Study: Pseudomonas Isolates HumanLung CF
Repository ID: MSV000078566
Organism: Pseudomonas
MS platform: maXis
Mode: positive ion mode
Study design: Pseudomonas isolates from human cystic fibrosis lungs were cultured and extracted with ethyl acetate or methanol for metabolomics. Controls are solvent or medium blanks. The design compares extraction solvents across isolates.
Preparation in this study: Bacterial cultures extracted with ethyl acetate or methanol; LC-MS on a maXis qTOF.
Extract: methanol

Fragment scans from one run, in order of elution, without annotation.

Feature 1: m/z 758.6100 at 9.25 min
strong (>30%): 184.0730
medium (5-30%): 756.4595 755.5245 694.8271 624.8052 571.4734 560.1578 463.2383 413.1880 327.2292 185.9895 185.0729 125.0005 116.0616

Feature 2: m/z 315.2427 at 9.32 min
strong (>30%): 313.3607 313.2084 313.1971 296.3323 274.7454 267.2030 202.1028 192.7992 175.0670 175.0261 158.9615 153.1311 119.1056 100.9618

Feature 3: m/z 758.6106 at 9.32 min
strong (>30%): 184.0730
medium (5-30%): 756.4557 755.4562 614.0942 506.2613 478.2201 463.2224 415.2245 413.1986 327.2226 167.9795 153.0548 111.0833 73.1022

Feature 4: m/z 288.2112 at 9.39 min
strong (>30%): 286.1826 273.2201 188.0692 186.0542 175.0624
medium (5-30%): 247.8425 217.1110 190.0880 185.8925 147.0670 145.0832 131.0013 81.0583 53.0480

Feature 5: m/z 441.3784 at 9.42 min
strong (>30%): 422.7634 405.6603 385.2308 381.2929 379.1746 304.9743 275.1087 238.9160 230.1080 229.0680 210.9809 185.8382

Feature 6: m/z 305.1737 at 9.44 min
strong (>30%): 303.2223 303.1807 303.1378 303.1020 285.7029 270.9435 268.0432 263.1955 245.2184 242.1096 214.2417 196.0063 166.0914 153.0575

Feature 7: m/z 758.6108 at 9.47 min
strong (>30%): 184.0719
medium (5-30%): 755.4752 506.2729 479.2089 413.2039 327.2246 299.1872 243.0641 226.9552 187.0010 185.9901 168.9886 165.1773 124.9383

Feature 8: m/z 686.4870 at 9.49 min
strong (>30%): 549.4868
medium (5-30%): 684.4949 684.4459 683.9701 683.4427 674.8296 550.4911 433.3049 322.6837 313.2704 282.2728 239.2369 237.2172 65.9561

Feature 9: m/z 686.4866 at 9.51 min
strong (>30%): 683.4340 550.4923 549.4854
medium (5-30%): 684.9377 684.4349 683.9639 547.4977 436.3002 421.2429 414.9454 280.2596 261.1240 237.2306 226.9499

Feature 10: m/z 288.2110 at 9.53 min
strong (>30%): 286.1814 175.0627
medium (5-30%): 273.2144 269.0084 227.1001 196.8709 189.0774 186.0533 176.0665 175.8382 160.1431 147.0671 146.0603 55.0106

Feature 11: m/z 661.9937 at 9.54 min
strong (>30%): 658.3742 629.3851 523.4651 392.3553 385.3639 380.2334 377.2094 310.2086 309.2807 249.7413 166.0940 158.9619 145.0785 144.0761

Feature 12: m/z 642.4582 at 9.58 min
strong (>30%): 640.4614 640.4109 639.9508 639.4068 631.9241 144.0760
medium (5-30%): 640.5093 626.8964 443.3101 378.1990 365.1428 333.1134 314.3184 311.2957

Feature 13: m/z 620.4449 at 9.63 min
strong (>30%): 618.9374 618.4370 617.9394 611.9714 610.4104 609.9191 609.4156 595.3515 551.3588 549.2585 498.8978 483.2794 298.1745 177.1134

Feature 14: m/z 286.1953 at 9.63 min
strong (>30%): 231.9707 227.1087 203.0912 189.0687 188.0715 186.0557 176.0669 175.0973 155.1790 146.0697
medium (5-30%): 240.1691 209.9762 191.1784 163.0539

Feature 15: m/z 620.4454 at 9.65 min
strong (>30%): 618.9427 618.4327 618.3604 617.9711 617.9254 617.8573 617.3480 469.2960 421.2427 341.2417 340.0006 137.0634 133.0857
medium (5-30%): 158.9647

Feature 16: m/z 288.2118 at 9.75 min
strong (>30%): 286.1800 175.0623
medium (5-30%): 286.3093 285.8239 273.2154 245.9230 202.0959 196.0815 186.0529 177.0723 162.0520 160.1329 116.9938 52.9408

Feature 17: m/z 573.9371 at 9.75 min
strong (>30%): 571.4216 571.3645 570.3662 566.8934 566.2351 565.9066 565.3912 482.9232 358.7760 336.2496 276.1690 254.1401 251.1516 211.1167

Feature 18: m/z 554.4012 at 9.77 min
strong (>30%): 552.3662 551.8912 551.3556 551.3085 543.8867 543.3898 517.3342 484.8968 417.2373 374.8400 298.3532 288.2946 265.9623 166.0861

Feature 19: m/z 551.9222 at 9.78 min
strong (>30%): 550.4156 543.8831 543.3795 541.4252 501.8490 483.2728 421.2346 380.2832 254.1368 210.1146 158.9642 144.0735 133.0824 131.0695

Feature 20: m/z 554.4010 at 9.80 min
strong (>30%): 552.3596 551.8964 551.3519 543.8697 543.3779 533.3171 519.3133 492.2321 395.7354 314.2394 299.1683 298.1608 271.1496 133.0862

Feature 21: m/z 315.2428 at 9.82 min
strong (>30%): 313.3573 313.2119 313.1343 312.3710 201.0777 188.0726 181.0203 175.0620 147.9926 147.0670 118.0637 101.0899 64.0712 48.9427

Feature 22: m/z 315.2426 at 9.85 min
strong (>30%): 313.2397 313.2090
medium (5-30%): 313.3560 313.1692 296.3359 289.0721 288.1257 275.1910 253.1386 212.2165 187.0361 176.0675 158.9742 111.9153

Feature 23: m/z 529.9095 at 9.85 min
strong (>30%): 528.3936 527.3921 527.2860 521.8733 521.3582 469.7486 463.2726 380.7916 378.2257 356.8564 336.2543 188.0961 141.1629 127.1451

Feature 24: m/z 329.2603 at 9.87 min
strong (>30%): 286.2847 285.2789 210.2155 125.1362
medium (5-30%): 327.2359 327.1808 311.2252 311.1620 289.1585 196.8706 194.0113 191.1811 151.0969 123.1168

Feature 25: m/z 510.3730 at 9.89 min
strong (>30%): 508.3342 507.8605 507.8059 507.3175 499.8480 499.3469 468.4995 351.7338 254.1434 127.1520
medium (5-30%): 358.2658 262.7955 202.9980 131.0355

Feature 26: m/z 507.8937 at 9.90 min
strong (>30%): 506.3475 505.3395 500.8691 500.3942 499.8483 499.3561 497.3975 437.2395 373.2091 336.2547 286.2178 210.1188 183.2113 166.0903

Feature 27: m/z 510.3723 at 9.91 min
strong (>30%): 508.3640 508.3293 507.8645 507.8012 507.3759 507.3270 499.8520 499.3520 481.2631 437.2441 373.7156 373.2141 254.1418 232.1293

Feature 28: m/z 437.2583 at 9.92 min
strong (>30%): 435.1812 393.3644 377.3056 371.1858 367.2176 356.2967 267.1643 227.1986 187.0634 184.8982 168.9445 127.1092

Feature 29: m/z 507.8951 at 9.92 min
strong (>30%): 504.8260 500.3434 499.8609 437.2367 407.2008 307.1915 299.1822 232.1284 217.1079 188.0989 177.1146 167.0722 166.0861 127.1451

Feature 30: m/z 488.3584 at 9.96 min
strong (>30%): 486.3070 485.7960 485.3981 485.2921 477.8471 477.3387 456.8204 351.6983 351.1985 210.1167 200.9675 189.1046 188.1016 166.0912

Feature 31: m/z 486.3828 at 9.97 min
strong (>30%): 483.2565 483.2203 388.7531 375.6725 372.8934 333.1822 318.2599 304.8908 292.2267 188.1031 177.1145 144.0711 141.1653 129.9846

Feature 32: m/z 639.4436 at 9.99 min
strong (>30%): 636.4770 630.3580 612.4885 592.4425 570.3124 569.3130 457.9438 368.9582 311.2885 283.2631 260.1635 259.0480 226.9549 194.0280

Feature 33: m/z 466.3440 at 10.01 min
strong (>30%): 464.7172 464.2827 463.7733 463.2794 439.2267 395.9890 123.0993
medium (5-30%): 371.0019 338.1872 329.1848 232.1285 199.0037 147.0790 128.9508

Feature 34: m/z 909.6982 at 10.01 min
strong (>30%): 907.7477 906.6849 762.5289 702.8680 649.4324 634.9009 566.8943 410.1043 299.0858 270.9799 227.9521 226.9507 134.1051 92.9835

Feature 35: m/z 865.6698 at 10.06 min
strong (>30%): 838.8361 830.4915 807.5836 801.8492 762.4901 761.4866 760.4930 674.8862 657.9067 380.1165 276.9365 265.9693 226.9468 184.0685

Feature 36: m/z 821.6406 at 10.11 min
strong (>30%): 819.4512 818.6546 818.6164 817.7300 811.3759 762.5023 752.5128 749.7155 578.5200 566.8834 525.7946 422.8858 400.9014 305.0992

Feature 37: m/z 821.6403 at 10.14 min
strong (>30%): 819.6187 818.6099 818.5560 817.6132 817.5163 710.5865 621.9791 496.3195 226.9709 176.1389
medium (5-30%): 402.2771 266.0435 165.0928 138.0645

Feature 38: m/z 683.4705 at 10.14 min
strong (>30%): 681.3389 679.4805 617.8676 547.4791 543.1999 519.4363 488.3331 467.2468 439.1933 349.2774 335.2227 242.9306 226.9562 134.9992

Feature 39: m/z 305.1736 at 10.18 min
strong (>30%): 303.1472 303.1099 294.8241 263.8865 231.0868 172.0985 159.0771 158.1750

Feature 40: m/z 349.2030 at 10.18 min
strong (>30%): 347.1679 347.1295 331.2602 309.7143 307.2159 296.7574 219.1177 160.1327 136.1101 122.9734

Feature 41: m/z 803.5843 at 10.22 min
strong (>30%): 413.2667
medium (5-30%): 799.4917 772.9644 734.4784 733.5365 584.8423 563.5085 414.2705 377.0853 361.1843 339.2161 301.1479 226.9481 196.0592

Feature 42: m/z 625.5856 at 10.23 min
strong (>30%): 623.5239 623.4482 623.3765 420.8914 369.3101 352.2851 351.2946 307.2750 305.2868 115.0841
medium (5-30%): 370.3174 184.1440 163.1707 142.0556

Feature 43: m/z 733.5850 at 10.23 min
strong (>30%): 731.4156 592.5291 591.5316 590.5150 589.5115 575.4962 549.4934 491.3362 265.9644 226.9559 191.1068 185.0875 184.0725 164.0049

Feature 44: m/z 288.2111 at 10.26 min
strong (>30%): 286.1773 253.1904 215.0520 186.0539 175.0624 174.0590
medium (5-30%): 277.1651 231.7346 188.0718 160.1630 149.0278 140.1059 125.9902 109.1002

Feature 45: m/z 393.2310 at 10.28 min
strong (>30%): 391.2883 390.3045 390.1826 345.1712 331.1808 249.0813 218.1412 149.0263 97.9087

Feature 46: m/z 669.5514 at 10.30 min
strong (>30%): 667.4042 414.2780 413.2743
medium (5-30%): 409.2704 402.0973 362.9265 311.2953 303.2011 244.9814 242.9366 226.9488 177.0642 160.8258 137.0672

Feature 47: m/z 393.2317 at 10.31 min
strong (>30%): 391.1886 390.3298 389.2827 354.8746 347.6889 327.2167 185.9493 159.9968 157.0858 149.0204 131.0353

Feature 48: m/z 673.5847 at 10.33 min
strong (>30%): 670.5988 670.5247 669.5076 669.4439 559.4827 414.2805 391.2952 265.9687 226.9546 137.0680
medium (5-30%): 671.2965 547.2087 413.2763 389.2552

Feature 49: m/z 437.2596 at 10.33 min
strong (>30%): 435.2616 434.2950 395.2011 371.1012 369.1835 369.1453 334.7709 333.2002 232.8139 226.9467 208.0920 167.1390 156.0179 45.9674

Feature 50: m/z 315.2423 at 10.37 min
strong (>30%): 313.3579 313.2086 296.3402 269.1222 245.0126 203.0629 200.0687 175.0684 146.0552 112.9152

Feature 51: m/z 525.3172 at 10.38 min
strong (>30%): 523.6007 523.3683 523.2368 522.5957 522.2999 509.3329 507.0679 388.8472 353.2387 341.1792 301.9276 257.1461 239.1531 110.1292

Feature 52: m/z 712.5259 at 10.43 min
strong (>30%): 576.5076 575.5024
medium (5-30%): 709.2889 687.1356 551.5085 457.0383 439.8573 311.2540 271.1469 237.2157 226.9593 149.1350 113.1397 109.1028

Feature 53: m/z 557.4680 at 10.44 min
strong (>30%): 555.3823 515.9198 515.3415 507.3109 488.8268 469.3254 422.6781 372.2297 369.2226 350.9993 294.9408 268.2682 226.9486 60.8946

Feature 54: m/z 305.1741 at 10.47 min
strong (>30%): 303.1021
medium (5-30%): 303.1370 278.0667 275.0756 259.0704 256.0052 255.0511 242.1683 183.0173 158.0199 149.0205 133.0840 110.0186

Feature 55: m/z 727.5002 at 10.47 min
strong (>30%): 591.5598 589.5191
medium (5-30%): 704.4686 652.0511 642.5197 642.3532 591.5073 495.2296 463.8811 436.2752 415.2737 364.9183 336.9224 220.1675

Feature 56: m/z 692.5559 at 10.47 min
strong (>30%): 690.5237 551.4986 549.4839 439.2903 226.9547
medium (5-30%): 567.9547 552.5032 550.4872 420.8867 413.2724 312.9863 227.2137 216.9321 136.9074

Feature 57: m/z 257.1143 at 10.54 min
strong (>30%): 241.2248 240.9066 240.0920 239.1447 215.1627 190.0906 187.0579 185.0415 177.1092 176.0701 175.0618 154.9734 133.0816 111.9492

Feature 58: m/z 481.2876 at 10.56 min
strong (>30%): 479.4052 479.2829 479.2202 467.8144 441.7569 441.2927 419.0404 411.1624 387.6828 310.7199 306.9264 296.8940 271.1561 209.0345

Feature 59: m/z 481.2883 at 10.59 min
strong (>30%): 479.7720 479.3794 441.2967 380.1402 317.0901 236.9428 195.0658 165.0111
medium (5-30%): 479.2763 351.2899 347.1777 343.2260 301.0471 226.9531

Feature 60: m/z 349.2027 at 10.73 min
strong (>30%): 347.2569 347.1448 329.2567 310.1799 297.8514 280.8936 280.2071 272.7440 214.9700 209.1437 197.2140 179.9882 160.1301 109.8474

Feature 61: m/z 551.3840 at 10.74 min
strong (>30%): 549.3940 549.2967 482.8088 481.2527 442.3144 394.2167 371.2229 345.2482 279.1424 265.9624 197.9775 172.9476 171.0663 127.1091

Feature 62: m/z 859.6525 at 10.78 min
strong (>30%): 441.2982
medium (5-30%): 442.3022
weak (<5%): 722.5530 721.5452 444.2997 443.3043 266.0413 226.9526

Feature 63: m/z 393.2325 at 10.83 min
strong (>30%): 391.1872 391.1185 390.2337 366.0368 320.3791 312.2969 302.0420 253.2243 208.9340 195.1243 149.0279 123.1147

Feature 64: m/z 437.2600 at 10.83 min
strong (>30%): 435.3492 435.2356 405.2196 376.9541 371.2319 371.1717 368.2250 341.4221 329.1779 321.1238 313.2118 237.2797 226.9530 75.0460

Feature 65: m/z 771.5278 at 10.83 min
strong (>30%): 634.8697 566.8828 498.9027 226.9510 195.0025
medium (5-30%): 769.5022 703.8740 701.3879 576.5314 430.9133 362.9293 327.2315 313.2681 158.9626

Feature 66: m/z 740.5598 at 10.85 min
strong (>30%): 738.5155 737.4987 603.5446 599.5024 578.5226 577.5183 469.9166 265.9627 265.2494 226.9514 164.0078 129.9900 123.1281 109.1024

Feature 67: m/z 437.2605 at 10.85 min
strong (>30%): 435.2693 434.2544 417.2593 406.2059 395.2138 343.3073 332.7870 320.8568 313.1170 269.1259 261.1437 232.8387 184.8849

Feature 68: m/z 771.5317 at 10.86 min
strong (>30%): 769.4987 634.8806 575.5040 566.8907 498.9106 431.9109 430.9152 226.9514 195.0043 67.0595
medium (5-30%): 769.3245 701.3839 673.4202 441.2936

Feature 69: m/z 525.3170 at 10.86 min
strong (>30%): 523.3057 522.5965 516.2361 511.7840 508.3016 502.7546 477.1132 333.7204 333.2189 265.9611 259.1124 226.9502 196.1124 184.8849

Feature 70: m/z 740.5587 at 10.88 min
strong (>30%): 738.5037 737.4951 603.5362 599.5177 599.4912 578.5194 469.9173 226.9532 164.0097 120.9649
medium (5-30%): 697.4796 599.5082 540.8801 200.9511

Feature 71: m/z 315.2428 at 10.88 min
strong (>30%): 313.2072 275.1819 245.1130 189.0830 176.1420 174.0542 161.7992 146.0557 144.0405
medium (5-30%): 175.0649

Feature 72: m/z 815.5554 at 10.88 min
strong (>30%): 782.5210 655.4153 577.5189 441.3039 395.2657 395.2222 294.1728 266.0365 257.1469 257.0798 226.9510 200.9483 198.0818 77.0467

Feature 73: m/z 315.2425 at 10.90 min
strong (>30%): 313.3553 313.3248 313.2085 292.3021 286.1877 253.1455 242.1223 223.8855 216.9676 175.0582 160.0802 144.0738 105.0693 63.9057

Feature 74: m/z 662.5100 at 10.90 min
strong (>30%): 522.4662 521.4560
medium (5-30%): 660.0020 659.3742 593.3350 575.4196 525.3423 494.9649 311.2469 217.0966 186.1261 137.1312 135.1237 90.9820

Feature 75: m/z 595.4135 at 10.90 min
strong (>30%): 593.5134 593.3688 593.3346 593.2962 564.3437 525.2822 392.9390 311.2925 309.1234 285.0680 274.8221 256.9616 173.1470 173.0820

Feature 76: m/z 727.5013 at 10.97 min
strong (>30%): 725.4337 724.5437 698.4208 686.4443 685.4421 591.5280 590.5245 589.5178 537.9091 441.2999 362.9241 270.9930 226.9505 209.0527

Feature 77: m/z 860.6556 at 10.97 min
strong (>30%): 442.3041 441.2986
medium (5-30%): 857.5341 793.4983 722.5492 721.5441 667.8715 653.4097 443.2962 439.2875 401.9308 362.9303 270.9743 133.9924

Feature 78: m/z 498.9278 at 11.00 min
strong (>30%): 226.9517
medium (5-30%): 497.2400 464.2805 463.2822 456.3185 455.3084 423.3697 362.9272 294.9409 260.1673 227.9553 175.0152 158.9621 121.0638

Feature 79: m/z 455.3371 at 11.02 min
strong (>30%): 453.7855 453.3156 453.2211 449.2871 420.7451 419.2661 413.2695 408.8163 385.8755 360.2021 322.9841 288.1531 201.0354 175.0133

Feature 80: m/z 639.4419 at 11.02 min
strong (>30%): 637.3851 636.8892 569.3096 504.2499 496.2932 495.4450 393.2187 364.9358 311.2931 283.2667 158.9609 156.0703 134.0199 119.0885

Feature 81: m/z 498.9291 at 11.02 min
strong (>30%): 455.3132 226.9513
medium (5-30%): 497.3537 497.2591 465.2452 457.3214 456.3202 433.2023 411.2738 362.9248 294.9359 227.9593 158.9652 90.9786

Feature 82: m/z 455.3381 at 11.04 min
strong (>30%): 453.2910 453.2541 453.2107 452.2699 450.7521 419.2451 417.0115 391.3551 336.1528 329.1783 320.8533 272.1668 214.1313 194.1919

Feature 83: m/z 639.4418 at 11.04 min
strong (>30%): 636.4296 606.8745 606.4335 599.4473 573.3883 571.3558 570.3171 569.3163 535.4016 435.2336 367.9392 363.9391 283.2737 159.9745

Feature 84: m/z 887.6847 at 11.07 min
strong (>30%): 456.3137 455.3114
medium (5-30%): 817.5211 780.5734 732.4663 721.5213 469.2904 457.3226 441.2268 431.9233 408.3018 261.9320 226.9541 158.9669

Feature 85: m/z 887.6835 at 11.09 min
strong (>30%): 455.3103
medium (5-30%): 884.5683 817.6108 816.5266 760.2612 695.5341 456.3162 452.9929 436.8198 409.1056 315.1794 263.2341 226.9485 158.1400

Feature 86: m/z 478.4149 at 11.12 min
strong (>30%): 476.3395 476.2964 476.2483 475.2372 467.8709 441.2924 435.2787 433.3280 347.1627 287.0025 270.9816 177.1120 149.0220 141.1622

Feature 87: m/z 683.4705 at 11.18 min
strong (>30%): 679.5947 613.3455 547.4681
medium (5-30%): 681.5145 681.3820 681.2757 665.1336 573.8364 530.8171 452.2827 298.2783 226.9542 211.1806 195.0051

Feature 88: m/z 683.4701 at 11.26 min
strong (>30%): 679.5632 618.4031 614.3387 553.4272 547.4733 429.2649 308.8823 305.8755 280.2714 272.1505 226.9500 198.1098 164.0110 129.9879

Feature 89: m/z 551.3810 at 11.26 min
strong (>30%): 549.5818 549.4913 549.3342 509.5493 508.5431 482.2680 481.2650 405.1403 345.0092 210.1152 186.0828 176.0469 169.1878 155.0714

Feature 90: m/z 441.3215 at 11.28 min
strong (>30%): 439.3396 439.2830 439.2336 438.2768 438.2289 385.2466 332.7033 325.3054 315.1515 304.9849 225.0150 133.9992 129.9809 109.0962

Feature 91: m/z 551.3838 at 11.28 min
strong (>30%): 549.4784 516.3217 509.5457 508.5457 482.2521 481.2669 417.1778 298.3081
medium (5-30%): 503.2457 383.6978 304.1203 216.9967 213.1133 137.1358
